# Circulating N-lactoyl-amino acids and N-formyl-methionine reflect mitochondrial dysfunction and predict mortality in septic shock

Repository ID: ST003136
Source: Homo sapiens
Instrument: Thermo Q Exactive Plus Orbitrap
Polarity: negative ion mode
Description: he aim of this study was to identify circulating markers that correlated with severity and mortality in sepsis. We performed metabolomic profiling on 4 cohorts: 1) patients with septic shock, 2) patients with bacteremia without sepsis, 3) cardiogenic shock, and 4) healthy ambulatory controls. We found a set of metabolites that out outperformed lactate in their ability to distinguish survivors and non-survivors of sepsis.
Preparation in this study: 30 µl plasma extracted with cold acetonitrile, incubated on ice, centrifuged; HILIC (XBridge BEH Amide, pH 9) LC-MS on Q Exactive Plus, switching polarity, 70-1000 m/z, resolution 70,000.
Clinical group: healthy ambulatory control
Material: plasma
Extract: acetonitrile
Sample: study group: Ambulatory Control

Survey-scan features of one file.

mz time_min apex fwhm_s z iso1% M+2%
182.997 5.12 2.2e5 6 - - -
110.045 5.12 1.8e5 15 - - -
84.009 5.12 1.4e5 19 - - -
86.025 5.12 1.3e5 103 - - -
199.171 5.12 1.0e5 10 - - -
112.017 5.14 8.5e5 6 - - -
131.047 5.14 7.7e5 5 - - -
178.979 5.14 7.4e5 7 - - -
179.137 5.14 6.7e5 9 - - -
112.986 5.14 6.0e5 7 - - -
217.019 5.14 5.3e5 10 - - -
261.059 5.14 5.2e5 13 - - -
88.041 5.14 5.2e5 5 - - -
113.028 5.14 3.9e5 13 - - -
216.924 5.14 3.0e5 5 - - -
113.065 5.14 2.8e5 7 - - -
200.987 5.14 1.9e5 5 - - -
179.091 5.14 1.5e5 9 - - -
142.979 5.14 1.5e5 10 - - -
343.995 5.14 9.6e4 7 - - -
315.094 5.16 7.2e5 9 - - -
76.040 5.16 6.0e5 12 - - -
122.045 5.16 4.8e5 9 - - -
244.094 5.16 3.9e5 13 - - -
135.024 5.16 2.9e5 6 - - -
171.066 5.16 2.7e5 8 - - -
378.150 5.16 2.3e5 16 - - -
156.027 5.16 2.2e5 13 - - -
193.072 5.16 2.1e5 17 - - -
147.030 5.16 2.1e5 25 - - -
135.081 5.16 2.0e5 7 - - -
407.096 5.16 1.9e5 14 - - -
381.102 5.16 1.4e5 7 - - -
169.070 5.16 1.3e5 10 - - -
94.030 5.16 1.1e5 13 - - -
190.055 5.18 8.4e5 5 - - -
99.046 5.18 8.0e5 13 - - -
107.035 5.18 7.6e5 13 - - -
371.160 5.18 7.2e5 10 - - -
175.025 5.18 5.8e5 6 - - -
